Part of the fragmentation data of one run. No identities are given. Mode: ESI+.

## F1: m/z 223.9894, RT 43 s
69.0533: I = 52
98.9779: I = 217
116.9884: I = 747
126.9730: I = 62
134.9991: I = 988
144.9835: I = 398
153.0097: I = 164
154.9686: I = 127
162.9941: I = 999
172.9790: I = 292
190.9891: I = 987
218.9841: I = 319
221.9735: I = 53

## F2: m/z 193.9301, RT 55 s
58.0654: I = 577
72.9374: I = 66
77.0339: I = 47
86.0608: I = 72
107.0497: I = 342
116.9663: I = 58
118.9558: I = 63
135.0449: I = 999
170.9155: I = 448
188.9249: I = 120
193.9318: I = 100

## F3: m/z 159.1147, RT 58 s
55.9343: I = 999
58.0650: I = 121
59.0683: I = 68
67.0541: I = 20
68.0574: I = 31
70.0730: I = 13
71.9291: I = 121
72.0442: I = 46
72.9369: I = 420
73.0476: I = 24
76.9328: I = 29
85.0840: I = 11
89.9397: I = 62
90.9475: I = 122
96.0523: I = 20
96.9609: I = 28
98.0964: I = 13
99.0997: I = 51
102.0549: I = 20
103.0582: I = 21
107.9503: I = 49
113.1154: I = 48
113.9636: I = 15
114.9714: I = 15
128.9509: I = 27
141.1103: I = 13

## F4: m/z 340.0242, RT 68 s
71.0107: I = 37
107.0489: I = 120
164.0342: I = 287
165.0421: I = 272
178.0865: I = 999
192.0296: I = 54
287.0357: I = 39
290.2250: I = 43

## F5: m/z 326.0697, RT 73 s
176.0721: I = 56
177.0801: I = 114
190.0336: I = 747
192.0669: I = 57
208.0444: I = 999
209.0509: I = 23
210.0600: I = 97
326.0721: I = 20

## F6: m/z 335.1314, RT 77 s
62.6074: I = 50
67.2915: I = 47
106.1899: I = 57
120.0807: I = 135
131.3793: I = 57
138.5182: I = 60
173.0787: I = 893
304.4132: I = 54
335.1322: I = 999

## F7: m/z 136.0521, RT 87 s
53.9390: I = 999
55.9343: I = 343
59.9302: I = 45
71.9291: I = 255
72.9370: I = 456
76.9328: I = 240
79.0540: I = 97
80.0618: I = 28
89.9396: I = 50
90.9475: I = 222
91.0542: I = 32
94.9434: I = 77
94.9652: I = 27
107.0496: I = 19
107.9501: I = 71
117.9591: I = 20
125.9626: I = 16
126.9554: I = 40

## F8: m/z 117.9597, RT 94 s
58.0651: I = 999
59.0729: I = 630
59.9302: I = 35
76.9329: I = 66
94.9435: I = 28

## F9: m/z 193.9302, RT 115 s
58.0654: I = 399
79.0547: I = 55
107.0497: I = 300
118.9553: I = 54
122.0123: I = 35
128.0494: I = 35
129.9472: I = 42
135.0450: I = 999
170.9149: I = 67

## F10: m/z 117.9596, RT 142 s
58.0650: I = 999
59.0728: I = 637
59.9301: I = 16
76.9328: I = 38
94.9433: I = 12

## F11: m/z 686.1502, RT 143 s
85.0281: I = 30
125.8499: I = 26
208.9888: I = 34
225.9932: I = 73
226.9991: I = 63
234.9896: I = 57
249.9930: I = 109
264.0081: I = 43
268.0025: I = 181
269.0109: I = 61
273.9926: I = 31
280.0026: I = 46
281.0113: I = 77
287.0012: I = 41
292.0034: I = 93
293.0102: I = 32
294.0193: I = 36
304.0029: I = 377
305.0112: I = 53
310.0155: I = 39
334.0119: I = 46
340.0240: I = 66
352.0239: I = 34
353.0312: I = 30
370.0342: I = 999
371.0423: I = 390

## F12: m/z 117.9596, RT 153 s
58.0650: I = 999
59.0728: I = 626
59.9301: I = 23
76.9328: I = 51
94.9434: I = 22

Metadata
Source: Piper
Mass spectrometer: Orbitrap ID-X
Preparation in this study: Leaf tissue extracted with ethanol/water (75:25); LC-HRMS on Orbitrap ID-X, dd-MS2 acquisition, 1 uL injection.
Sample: extract: ethanol/water 75:25; material: leaf; method: LC-HRMS Orbitrap ID-X, dd-MS2, 1 uL injection
Dataset: Piper Plants LC-HRMS Screening
Keywords: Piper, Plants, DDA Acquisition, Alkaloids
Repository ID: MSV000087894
